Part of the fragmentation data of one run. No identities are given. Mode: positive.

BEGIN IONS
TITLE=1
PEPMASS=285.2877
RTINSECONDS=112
131.1086 999
117.0926 651
103.0745 637
139.1116 608
201.1838 593
109.1015 565
163.1499 536
173.1526 536
205.1807 536
107.0855 507
END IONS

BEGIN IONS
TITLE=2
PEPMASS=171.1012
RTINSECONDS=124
171.0995 999
141.0551 270
169.0534 137
155.0372 97
140.0217 93
139.0869 87
110.0354 83
115.0741 83
109.0304 80
111.0387 77
END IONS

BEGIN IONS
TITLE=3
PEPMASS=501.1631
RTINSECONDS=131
501.1573 999
209.8893 111
352.1804 108
108.0195 97
137.0606 93
261.0490 93
197.0748 85
331.1185 85
352.1132 85
117.0703 82
END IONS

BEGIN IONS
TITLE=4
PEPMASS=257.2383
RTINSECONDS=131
117.0886 999
173.1462 799
219.2064 654
215.2003 599
239.1469 599
89.0634 472
103.0755 472
138.0453 454
149.0628 454
195.1814 454
END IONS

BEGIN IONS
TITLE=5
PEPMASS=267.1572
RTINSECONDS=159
267.1565 999
249.1111 513
265.1406 371
120.0820 105
189.0883 100
187.0812 95
105.0686 87
207.0998 85
229.2224 85
217.0835 77
END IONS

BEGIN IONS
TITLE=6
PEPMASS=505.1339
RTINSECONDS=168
505.1297 999
267.1565 143
233.0211 107
211.1715 97
215.1236 93
503.1164 86
120.0818 82
439.1846 82
95.0854 79
289.0236 79
END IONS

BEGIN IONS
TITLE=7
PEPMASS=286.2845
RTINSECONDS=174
286.2833 999
187.1744 457
249.1853 397
270.1833 397
270.1278 385
261.0526 313
167.0292 301
167.1449 301
183.0762 301
263.9646 289
END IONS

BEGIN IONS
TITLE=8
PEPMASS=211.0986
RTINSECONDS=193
149.0598 999
105.0339 301
150.0631 104
106.0384 37
END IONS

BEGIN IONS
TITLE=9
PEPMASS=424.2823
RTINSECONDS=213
424.2804 999
110.0709 150
422.2697 99
421.2640 76
275.1323 70
325.1585 65
159.0835 58
403.1607 54
101.0603 52
195.1760 52
END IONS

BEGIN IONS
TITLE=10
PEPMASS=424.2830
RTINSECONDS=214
424.2773 999
110.0688 160
141.0894 80
138.1015 77
147.0647 74
273.0536 74
397.2148 74
117.0941 71
207.0934 71
137.1336 68
END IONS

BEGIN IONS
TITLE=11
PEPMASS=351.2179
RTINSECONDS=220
349.2007 999
349.1586 814
125.1004 311
333.2036 235
109.0677 227
327.1618 218
133.0825 210
233.1016 210
97.1025 193
137.0241 193
END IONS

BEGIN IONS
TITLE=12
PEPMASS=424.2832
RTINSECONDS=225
424.2803 999
110.0728 50
271.1679 50
170.0905 48
286.2117 43
141.0871 41
224.0501 41
246.1264 41
379.1697 41
103.0758 39
END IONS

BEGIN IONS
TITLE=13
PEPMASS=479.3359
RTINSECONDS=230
251.1604 999
252.1648 272
249.1491 158
149.0945 54
461.2818 54
222.0605 48
472.0083 48
255.1149 44
311.6813 44
445.6833 44
END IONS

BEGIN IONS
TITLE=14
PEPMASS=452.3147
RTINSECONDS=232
452.3104 999
335.1737 93
450.2578 91
110.0710 89
227.1276 86
209.1526 79
407.2145 71
449.2900 69
95.0659 66
96.0649 66
END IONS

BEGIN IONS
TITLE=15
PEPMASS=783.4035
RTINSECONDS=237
783.3969 999
621.3458 275
457.2777 251
622.3516 247
365.1125 191
619.3270 187
530.3068 151
459.2932 139
620.3275 135
420.3142 127
END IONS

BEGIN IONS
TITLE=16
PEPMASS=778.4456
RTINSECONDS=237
419.2982 999
401.2949 371
457.2767 282
582.3620 253
420.3042 146
581.3479 136
743.4098 128
621.3458 125
402.2893 118
459.2907 118
END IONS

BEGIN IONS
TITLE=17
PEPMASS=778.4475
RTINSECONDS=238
419.2999 999
401.2862 382
581.3489 267
129.0539 261
383.2757 251
165.0743 204
420.3011 175
457.2694 175
621.3446 162
402.2940 150
END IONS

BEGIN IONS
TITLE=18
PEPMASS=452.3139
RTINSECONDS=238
452.3085 999
381.2278 123
409.0801 123
335.1861 115
435.1315 115
97.1025 99
355.2017 99
91.0558 91
178.0377 91
209.0491 91
END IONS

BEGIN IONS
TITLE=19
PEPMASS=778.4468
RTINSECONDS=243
437.3096 999
419.2988 582
401.2879 430
621.3414 212
383.2719 190
420.3013 179
438.3148 177
129.0515 163
778.4385 132
581.3545 119
END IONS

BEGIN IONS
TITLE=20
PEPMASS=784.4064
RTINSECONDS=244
784.3950 999
621.3466 879
622.3449 804
459.2943 518
441.2090 315
460.3027 300
598.9613 263
623.3436 263
203.0558 240
365.1105 240
END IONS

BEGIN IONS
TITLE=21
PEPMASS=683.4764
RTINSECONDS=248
353.2286 999
354.2365 210
351.2062 156
333.1578 110
462.3270 90
111.0827 83
192.0969 83
197.0856 83
221.1106 80
257.0717 80
END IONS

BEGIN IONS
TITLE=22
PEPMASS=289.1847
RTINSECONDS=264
271.1722 999
253.1634 319
226.2160 280
189.1644 226
121.1007 211
111.0805 200
287.2719 175
273.1696 159
227.2226 144
272.1728 113
END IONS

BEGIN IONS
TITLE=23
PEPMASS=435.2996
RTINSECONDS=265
255.2321 999
237.2218 310
219.2120 163
256.2341 127
238.2267 108
153.1279 69
107.0850 55
135.1154 53
185.1528 53
143.1091 52
END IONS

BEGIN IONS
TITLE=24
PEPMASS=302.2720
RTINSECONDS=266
266.2474 999
267.2518 249
236.2355 146
226.2167 129
284.2558 110
227.2260 92
264.2291 82
231.0948 73
248.2410 71
183.0679 61
END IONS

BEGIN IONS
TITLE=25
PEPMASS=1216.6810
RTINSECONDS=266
619.3297 999
620.3343 247
621.3370 101
457.2762 61
1216.6722 55
458.2759 36
622.3384 35
END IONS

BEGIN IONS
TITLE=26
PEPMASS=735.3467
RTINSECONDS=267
735.3384 999
457.2765 272
458.2786 110
619.3323 105
689.3330 99
435.1139 87
301.0493 84
365.1039 74
361.0690 67
481.1131 62
END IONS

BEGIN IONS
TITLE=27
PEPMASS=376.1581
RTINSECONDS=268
376.1591 999
279.0412 191
367.1468 140
261.0274 137
109.1029 92
191.0408 92
358.1829 86
368.6640 86
239.1458 83
243.0323 80
END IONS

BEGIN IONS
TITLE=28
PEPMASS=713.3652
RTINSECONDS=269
261.0601 999
405.1042 350
279.0736 309
423.1153 253
145.0474 243
135.0296 187
441.1168 173
97.0287 160
262.0625 142
424.1133 135
END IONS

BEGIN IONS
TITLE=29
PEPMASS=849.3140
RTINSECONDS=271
849.3046 999
311.1923 346
635.2923 273
279.0399 257
807.9996 235
219.0192 216
261.0294 216
473.2402 197
329.1982 146
237.0238 143
END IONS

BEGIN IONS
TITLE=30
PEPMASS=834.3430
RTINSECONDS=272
457.2743 999
689.3326 802
834.3468 773
690.3301 569
435.1122 539
417.1023 430
458.2752 270
691.3462 233
203.0524 219
436.1150 219
END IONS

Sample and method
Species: Homo sapiens
Instrument: maXis
Study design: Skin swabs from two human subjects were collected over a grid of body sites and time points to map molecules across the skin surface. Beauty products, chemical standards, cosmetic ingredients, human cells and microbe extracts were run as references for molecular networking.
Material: skin swab
Project: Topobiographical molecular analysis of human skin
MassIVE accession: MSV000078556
